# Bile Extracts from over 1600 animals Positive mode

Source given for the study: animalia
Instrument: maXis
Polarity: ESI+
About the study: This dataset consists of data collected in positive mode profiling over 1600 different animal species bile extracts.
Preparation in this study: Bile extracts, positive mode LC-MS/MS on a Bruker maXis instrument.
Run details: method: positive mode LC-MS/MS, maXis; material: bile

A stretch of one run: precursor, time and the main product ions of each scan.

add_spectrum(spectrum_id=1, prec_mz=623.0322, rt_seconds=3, peakList={125.992: 5, 269.934: 5, 287.949: 6, 289.942: 8, 291.938: 4, 329.958: 4, 331.952: 14, 333.949: 4, 351.960: 10, 353.951: 4, 373.964: 5, 393.970: 24, 413.977: 16, 415.971: 14, 455.986: 21, 457.987: 6, 475.992: 25, 477.989: 41, 478.982: 5, 540.006: 100, 541.008: 11, 558.016: 32, 623.031: 95})

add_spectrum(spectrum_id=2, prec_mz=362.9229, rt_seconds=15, peakList={96.923: 8, 104.107: 31, 105.110: 6, 140.068: 7, 158.968: 14, 160.032: 5, 169.984: 14, 192.027: 6, 198.971: 7, 203.017: 6, 203.056: 7, 204.925: 6, 207.029: 4, 214.004: 25, 215.004: 6, 221.015: 100, 222.025: 7, 226.038: 6, 227.996: 6, 229.981: 6, 236.991: 27, 238.960: 6, 280.039: 9, 280.089: 37, 281.094: 4, 291.092: 4, 296.063: 17})

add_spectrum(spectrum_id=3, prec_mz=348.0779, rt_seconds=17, peakList={104.106: 13, 198.969: 7, 214.007: 8, 221.019: 100, 222.018: 5, 280.092: 26})

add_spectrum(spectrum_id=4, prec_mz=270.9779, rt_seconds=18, peakList={134.024: 10, 134.072: 7, 135.005: 100, 136.006: 11, 137.048: 5, 151.084: 7, 203.056: 12, 204.057: 10, 206.040: 8, 214.006: 7, 225.042: 13})

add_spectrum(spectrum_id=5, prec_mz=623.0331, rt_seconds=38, peakList={269.935: 6, 274.933: 5, 280.093: 6, 289.944: 10, 291.941: 4, 292.925: 4, 331.957: 12, 351.957: 7, 353.950: 5, 371.966: 4, 373.958: 4, 391.962: 5, 393.968: 28, 413.975: 19, 415.972: 14, 416.953: 4, 433.981: 4, 455.989: 22, 457.981: 6, 475.985: 17, 477.991: 38, 478.982: 6, 539.900: 6, 540.009: 100, 541.008: 14, 558.011: 27, 623.029: 87})

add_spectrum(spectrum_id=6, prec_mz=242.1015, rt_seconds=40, peakList={95.021: 5, 109.042: 4, 112.052: 82, 114.064: 6, 126.028: 4, 126.068: 100, 127.050: 27, 127.073: 12, 130.088: 4, 151.087: 6, 152.080: 4, 164.905: 4, 165.055: 6, 166.093: 7, 177.108: 6, 180.073: 5, 181.052: 4, 186.091: 5, 195.094: 5, 197.121: 5, 225.116: 6, 225.161: 5})

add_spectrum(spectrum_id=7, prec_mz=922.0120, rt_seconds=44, peakList={104.111: 5, 141.075: 4, 159.026: 4, 192.988: 5, 259.045: 5, 267.072: 5, 280.081: 14, 296.072: 7, 305.092: 4, 321.915: 4, 372.980: 4, 441.076: 4, 525.115: 4, 622.031: 4, 677.969: 5, 686.058: 4, 714.968: 5, 922.018: 100})

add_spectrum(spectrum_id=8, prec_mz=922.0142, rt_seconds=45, peakList={104.107: 5, 214.954: 4, 249.104: 4, 280.091: 5, 281.104: 4, 296.065: 12, 297.049: 5, 314.076: 4, 382.183: 4, 420.138: 4, 423.160: 4, 484.109: 4, 596.132: 4, 789.962: 6, 790.029: 7, 922.013: 100})

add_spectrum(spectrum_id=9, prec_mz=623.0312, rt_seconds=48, peakList={125.993: 7, 245.940: 4, 269.933: 6, 287.950: 4, 289.944: 7, 290.928: 6, 291.939: 8, 309.947: 5, 311.951: 4, 329.958: 6, 331.958: 15, 333.949: 5, 349.966: 5, 351.958: 8, 353.956: 5, 373.965: 5, 391.959: 5, 393.967: 26, 413.974: 17, 415.971: 17, 455.990: 25, 457.985: 7, 475.989: 19, 477.989: 41, 478.990: 6, 540.007: 100, 541.014: 15, 558.018: 39, 559.025: 5, 602.019: 4, 623.030: 87})

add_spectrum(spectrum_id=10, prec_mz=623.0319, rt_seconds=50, peakList={125.992: 5, 289.942: 8, 290.926: 5, 291.937: 6, 331.952: 11, 333.952: 4, 351.962: 8, 353.955: 6, 373.965: 6, 393.971: 24, 395.965: 5, 413.976: 15, 415.971: 15, 455.985: 19, 457.985: 4, 475.995: 26, 477.989: 37, 478.991: 5, 540.007: 96, 541.010: 14, 558.016: 29, 559.028: 5, 623.034: 100})

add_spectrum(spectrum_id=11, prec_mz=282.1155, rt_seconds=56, peakList={111.056: 6, 112.069: 6, 127.081: 7, 136.062: 100, 137.065: 7, 143.018: 5, 146.075: 6, 147.076: 5, 148.071: 12, 150.054: 8, 150.078: 42, 152.048: 5, 154.085: 5, 157.066: 6, 168.066: 6, 181.093: 8, 192.055: 8, 195.109: 7, 225.146: 5, 236.045: 6, 249.092: 6, 250.114: 6})

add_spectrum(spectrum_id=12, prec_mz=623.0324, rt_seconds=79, peakList={125.992: 5, 204.975: 5, 269.939: 6, 287.946: 5, 289.943: 8, 291.938: 4, 331.954: 13, 333.949: 4, 351.958: 10, 352.944: 5, 373.964: 4, 391.977: 4, 393.968: 22, 395.965: 5, 413.975: 15, 415.972: 15, 455.984: 20, 457.987: 7, 475.994: 22, 477.988: 38, 540.005: 100, 541.010: 13, 558.020: 33, 623.033: 93})

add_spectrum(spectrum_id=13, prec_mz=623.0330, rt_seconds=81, peakList={269.938: 6, 287.948: 6, 289.944: 9, 290.927: 5, 291.936: 5, 329.961: 5, 331.954: 13, 333.946: 5, 351.955: 7, 353.960: 4, 393.968: 26, 395.965: 4, 413.978: 16, 415.973: 18, 455.987: 23, 457.981: 6, 475.996: 22, 477.990: 42, 478.991: 6, 540.006: 100, 541.008: 11, 558.016: 33, 623.031: 91})

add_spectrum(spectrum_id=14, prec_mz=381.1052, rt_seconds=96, peakList={120.084: 10, 125.905: 5, 151.068: 7, 164.073: 5, 166.088: 6, 167.133: 5, 185.080: 9, 202.010: 14, 202.045: 100, 203.052: 27, 206.143: 7, 227.176: 6, 282.114: 7, 319.162: 6, 361.145: 9})

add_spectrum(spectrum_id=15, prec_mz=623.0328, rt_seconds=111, peakList={269.933: 4, 287.948: 5, 289.942: 5, 290.928: 6, 291.940: 4, 329.956: 5, 331.952: 13, 333.949: 6, 351.960: 9, 353.952: 5, 373.964: 4, 393.969: 23, 413.976: 13, 415.973: 15, 455.985: 21, 457.982: 7, 475.993: 23, 477.989: 39, 478.987: 5, 540.008: 100, 541.006: 13, 558.017: 33, 559.022: 5, 623.031: 91})

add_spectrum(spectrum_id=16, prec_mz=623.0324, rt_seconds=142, peakList={269.935: 5, 274.935: 4, 287.949: 5, 289.943: 8, 290.929: 4, 329.958: 5, 331.952: 14, 333.951: 4, 351.960: 10, 353.957: 5, 373.963: 5, 393.969: 22, 413.978: 13, 415.975: 13, 455.987: 24, 457.983: 8, 475.992: 21, 477.992: 36, 478.990: 5, 540.008: 100, 541.007: 11, 558.017: 34, 559.024: 5, 623.030: 87})

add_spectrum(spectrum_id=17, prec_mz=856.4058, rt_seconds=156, peakList={141.102: 6, 169.098: 30, 187.108: 65, 212.140: 4, 213.081: 12, 240.133: 58, 241.087: 9, 241.139: 14, 258.146: 31, 259.093: 11, 284.130: 5, 311.163: 9, 316.115: 8, 317.087: 5, 324.112: 6, 332.147: 16, 341.178: 4, 342.129: 83, 343.073: 4, 343.134: 18, 360.084: 5, 360.143: 25, 361.166: 5, 369.096: 5, 391.177: 4, 395.140: 4, 413.168: 100, 414.171: 15, 415.165: 4, 426.235: 45, 427.230: 10, 431.176: 58, 432.176: 9, 528.221: 8, 599.266: 10, 670.294: 12})

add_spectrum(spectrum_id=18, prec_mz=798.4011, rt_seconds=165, peakList={106.053: 8, 181.089: 10, 197.127: 37, 203.102: 96, 204.102: 10, 209.095: 11, 212.102: 15, 215.136: 22, 226.113: 10, 230.113: 29, 254.114: 11, 255.109: 9, 266.123: 10, 268.129: 8, 268.167: 30, 286.168: 7, 313.150: 30, 314.137: 22, 325.178: 10, 331.155: 20, 337.144: 9, 339.200: 89, 340.206: 17, 354.130: 8, 367.197: 83, 368.201: 17, 415.180: 13, 440.256: 8, 450.232: 100, 451.223: 20, 467.259: 17, 468.245: 91, 469.245: 21, 578.288: 23, 579.291: 11, 596.310: 13})

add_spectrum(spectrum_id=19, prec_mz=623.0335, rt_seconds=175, peakList={269.937: 4, 289.942: 7, 290.928: 6, 331.952: 10, 333.948: 4, 351.955: 11, 393.969: 20, 395.966: 4, 413.977: 14, 415.971: 12, 455.988: 20, 457.980: 8, 475.993: 22, 477.989: 39, 478.982: 5, 540.005: 100, 541.008: 13, 558.016: 36, 623.032: 99})

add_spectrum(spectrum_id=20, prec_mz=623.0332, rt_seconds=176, peakList={125.992: 5, 287.951: 5, 289.944: 6, 290.929: 4, 291.940: 5, 329.960: 6, 331.951: 11, 333.948: 5, 351.958: 7, 353.952: 5, 373.959: 5, 391.977: 4, 393.969: 18, 395.965: 7, 413.975: 18, 415.970: 12, 455.987: 21, 457.982: 7, 475.993: 22, 477.987: 41, 478.981: 6, 540.006: 97, 541.009: 15, 558.016: 34, 559.021: 5, 623.032: 100})

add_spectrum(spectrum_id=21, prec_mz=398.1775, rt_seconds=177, peakList={101.026: 6, 121.065: 100, 122.066: 18, 138.092: 67, 139.090: 6, 141.020: 24, 145.057: 6, 162.092: 6, 163.077: 11, 164.075: 7, 167.099: 6, 183.101: 7, 184.077: 16, 185.046: 6, 194.084: 9, 199.075: 9, 203.068: 7, 206.104: 37, 220.077: 6, 222.146: 69, 223.151: 17, 224.086: 8, 224.136: 6, 225.133: 8, 226.084: 10, 257.122: 7, 264.166: 10, 266.134: 8, 267.056: 7, 268.102: 7, 285.124: 13, 289.105: 6, 301.128: 7, 304.114: 7, 313.118: 6, 347.124: 7})

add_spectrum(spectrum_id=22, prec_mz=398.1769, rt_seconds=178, peakList={95.050: 6, 103.053: 6, 119.086: 5, 121.064: 100, 125.004: 5, 133.074: 5, 133.099: 6, 137.075: 6, 138.052: 5, 138.092: 47, 139.093: 6, 141.020: 17, 145.059: 5, 149.100: 4, 163.079: 5, 171.117: 5, 181.090: 5, 184.072: 9, 187.078: 8, 189.115: 5, 193.076: 5, 205.130: 5, 206.084: 5, 206.107: 10, 215.144: 4, 222.149: 80, 223.105: 8, 223.137: 7, 223.155: 9, 237.077: 6, 241.090: 5, 260.106: 4, 266.119: 5, 339.118: 5, 347.109: 7, 355.169: 5})

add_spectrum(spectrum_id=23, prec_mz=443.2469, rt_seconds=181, peakList={106.050: 9, 129.064: 16, 141.016: 9, 145.098: 8, 157.044: 10, 159.113: 8, 161.101: 9, 163.078: 8, 164.075: 7, 168.080: 10, 170.088: 8, 184.070: 25, 185.075: 8, 189.130: 11, 195.099: 8, 197.128: 100, 198.133: 29, 201.128: 7, 219.122: 16, 222.124: 9, 222.146: 8, 225.125: 16, 227.116: 7, 229.044: 9, 233.151: 8, 236.086: 7, 241.104: 8, 247.134: 9, 249.141: 11, 265.091: 9, 265.146: 18, 267.102: 12, 267.156: 37, 269.139: 9, 270.112: 12, 278.122: 7})

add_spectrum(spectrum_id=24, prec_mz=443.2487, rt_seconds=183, peakList={104.110: 7, 112.073: 8, 116.068: 7, 124.996: 9, 127.077: 7, 129.064: 14, 152.062: 9, 158.067: 7, 166.061: 10, 167.075: 8, 171.079: 8, 171.115: 8, 175.075: 10, 184.074: 100, 185.080: 8, 187.150: 12, 197.131: 57, 198.132: 12, 199.180: 8, 201.125: 13, 205.105: 7, 217.117: 8, 219.131: 19, 221.129: 7, 224.095: 13, 225.117: 9, 234.089: 7, 242.083: 7, 255.117: 7, 265.079: 14, 265.144: 9, 267.154: 39, 269.145: 9, 269.172: 16, 380.088: 8, 441.217: 10})

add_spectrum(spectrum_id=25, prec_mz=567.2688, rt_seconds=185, peakList={104.108: 28, 124.996: 6, 141.012: 6, 149.062: 7, 173.098: 5, 179.076: 4, 181.127: 11, 184.074: 100, 187.109: 5, 189.063: 5, 189.120: 6, 198.114: 6, 209.137: 5, 216.104: 5, 221.060: 5, 225.171: 5, 226.121: 5, 229.152: 7, 257.113: 5, 258.097: 7, 263.133: 5, 271.106: 5, 273.167: 5, 281.195: 5, 289.154: 5, 290.161: 6, 294.110: 5, 310.144: 7, 317.196: 5, 336.189: 5, 349.151: 4, 389.198: 6, 389.243: 6, 390.251: 5, 391.120: 5, 393.211: 5})

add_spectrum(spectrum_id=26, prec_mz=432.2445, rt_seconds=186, peakList={109.106: 13, 115.087: 100, 131.084: 8, 136.074: 10, 143.051: 11, 143.081: 65, 147.045: 7, 156.098: 9, 159.078: 10, 161.125: 8, 163.073: 11, 165.103: 7, 166.034: 8, 166.094: 7, 173.124: 25, 174.140: 8, 177.087: 42, 177.166: 9, 179.145: 7, 181.118: 7, 183.117: 9, 185.164: 30, 201.048: 9, 201.122: 30, 203.072: 8, 211.150: 7, 213.154: 13, 219.149: 7, 223.144: 8, 237.186: 9, 239.147: 9, 241.137: 8, 244.121: 8, 255.070: 9, 256.163: 10, 331.128: 7})

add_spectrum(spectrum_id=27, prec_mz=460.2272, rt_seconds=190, peakList={104.106: 10, 119.082: 4, 173.138: 4, 177.058: 4, 178.040: 5, 184.073: 100, 185.078: 12, 187.147: 5, 191.112: 4, 222.081: 5, 226.086: 6, 256.092: 14, 283.065: 9, 299.112: 6, 312.126: 7, 319.117: 4, 331.097: 6, 340.139: 6, 426.217: 9})

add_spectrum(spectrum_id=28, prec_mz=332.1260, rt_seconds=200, peakList={132.039: 5, 163.074: 5, 176.082: 90, 177.086: 11, 182.125: 7, 190.128: 4, 196.148: 10, 204.114: 11, 218.128: 20, 219.095: 8, 219.136: 100, 220.138: 27, 246.063: 5, 300.099: 25, 301.104: 6, 305.120: 8, 332.124: 9})

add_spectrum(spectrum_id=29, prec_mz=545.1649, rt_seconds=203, peakList={126.022: 8, 141.016: 5, 147.114: 6, 165.094: 5, 184.074: 14, 187.112: 5, 189.129: 8, 197.133: 9, 208.065: 9, 211.144: 5, 239.146: 5, 283.059: 8, 288.112: 7, 289.078: 12, 293.083: 71, 294.085: 11, 295.073: 5, 307.214: 7, 321.223: 11, 331.204: 12, 332.211: 6, 333.103: 13, 334.115: 5, 349.214: 20, 351.107: 13, 351.123: 13, 352.127: 5, 367.232: 9, 369.049: 11, 369.133: 100, 370.133: 24, 371.124: 5, 371.217: 13, 372.223: 5, 469.117: 13, 492.239: 6})

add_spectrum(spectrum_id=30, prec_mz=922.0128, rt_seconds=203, peakList={107.088: 4, 141.069: 3, 208.061: 4, 229.163: 3, 245.120: 8, 246.120: 3, 247.116: 3, 255.181: 3, 259.141: 2, 288.106: 2, 289.134: 3, 299.136: 2, 332.129: 5, 333.206: 2, 335.236: 2, 343.146: 3, 349.046: 2, 351.231: 3, 369.249: 3, 385.109: 4, 390.148: 2, 393.164: 4, 427.213: 3, 433.177: 3, 458.212: 3, 476.254: 4, 477.242: 2, 494.185: 3, 494.256: 8, 495.281: 4, 497.233: 2, 512.272: 11, 513.278: 6, 569.274: 2, 790.006: 3, 922.012: 100})

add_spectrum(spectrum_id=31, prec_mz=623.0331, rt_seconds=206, peakList={269.933: 4, 287.948: 4, 289.945: 9, 290.925: 7, 329.956: 4, 331.951: 12, 351.961: 10, 353.954: 5, 373.964: 5, 393.970: 23, 413.976: 11, 415.968: 13, 455.988: 21, 457.980: 6, 475.993: 21, 477.991: 42, 540.007: 100, 540.999: 10, 558.016: 33, 559.020: 5, 623.030: 90})

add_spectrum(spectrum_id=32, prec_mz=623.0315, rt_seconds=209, peakList={269.937: 5, 287.948: 4, 289.942: 7, 290.926: 4, 331.954: 10, 351.961: 10, 353.955: 5, 373.962: 4, 393.969: 19, 395.968: 4, 413.977: 14, 415.971: 13, 455.987: 19, 457.985: 5, 475.993: 22, 477.989: 38, 478.983: 4, 540.007: 100, 541.008: 11, 558.016: 31, 623.031: 97})

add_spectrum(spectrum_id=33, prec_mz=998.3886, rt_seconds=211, peakList={126.022: 6, 208.063: 4, 227.143: 4, 317.223: 5, 335.236: 47, 336.239: 9, 337.251: 20, 338.254: 5, 352.155: 4, 353.248: 16, 354.250: 5, 378.173: 5, 460.250: 57, 461.252: 15, 462.265: 100, 463.268: 29, 464.264: 7, 478.261: 82, 479.266: 28, 480.273: 37, 481.278: 9, 496.271: 93, 497.274: 29, 498.282: 20, 499.287: 5, 514.281: 29, 515.284: 8, 516.293: 6})

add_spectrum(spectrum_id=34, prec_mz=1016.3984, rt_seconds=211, peakList={335.234: 9, 337.252: 15, 448.250: 6, 460.250: 17, 461.255: 6, 462.265: 100, 463.268: 29, 464.270: 10, 478.262: 25, 479.265: 10, 480.275: 44, 481.277: 13, 482.276: 5, 496.272: 25, 497.275: 8, 498.286: 28, 499.287: 7, 514.281: 13, 516.296: 11})

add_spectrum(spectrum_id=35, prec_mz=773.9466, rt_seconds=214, peakList={337.250: 14, 462.265: 100, 463.269: 29, 464.267: 9, 480.276: 44, 481.279: 13, 498.286: 30, 499.290: 9, 516.297: 11})

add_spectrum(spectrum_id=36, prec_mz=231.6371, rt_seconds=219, peakList={106.075: 5, 107.088: 6, 108.010: 15, 109.105: 6, 117.068: 5, 119.083: 14, 121.103: 8, 126.022: 100, 131.088: 11, 133.094: 7, 143.086: 8, 145.100: 22, 146.107: 6, 147.114: 11, 157.092: 7, 158.104: 5, 159.120: 13, 169.105: 7, 171.116: 10, 173.129: 12, 181.101: 7, 183.115: 15, 185.132: 10, 186.143: 7, 195.116: 7, 197.133: 11, 198.132: 5, 199.151: 14, 201.160: 10, 209.133: 5, 211.145: 9, 213.136: 5, 213.162: 11, 223.141: 5, 225.165: 7, 226.167: 6})

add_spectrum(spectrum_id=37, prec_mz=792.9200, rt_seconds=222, peakList={337.251: 16, 338.254: 5, 462.266: 100, 463.269: 31, 464.267: 9, 480.276: 34, 481.280: 10, 498.288: 16, 499.289: 5, 500.214: 13, 501.218: 4, 516.295: 5, 518.225: 4, 554.245: 7})

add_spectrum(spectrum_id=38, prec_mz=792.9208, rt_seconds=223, peakList={337.251: 21, 338.251: 5, 462.266: 100, 463.269: 31, 464.268: 8, 480.275: 32, 481.279: 10, 498.288: 14, 500.215: 14, 518.222: 6, 554.245: 7})

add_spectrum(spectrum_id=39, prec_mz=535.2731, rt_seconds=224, peakList={126.023: 8, 208.063: 8, 227.143: 9, 227.181: 4, 319.239: 9, 337.251: 27, 338.255: 8, 462.266: 100, 463.269: 33, 464.267: 11, 480.277: 7, 500.217: 28, 501.217: 9, 518.226: 16, 519.230: 7})

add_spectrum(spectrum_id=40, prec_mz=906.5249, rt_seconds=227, peakList={337.253: 25, 338.253: 6, 462.266: 100, 463.268: 27, 464.271: 9, 480.277: 23, 481.285: 7, 498.284: 9})
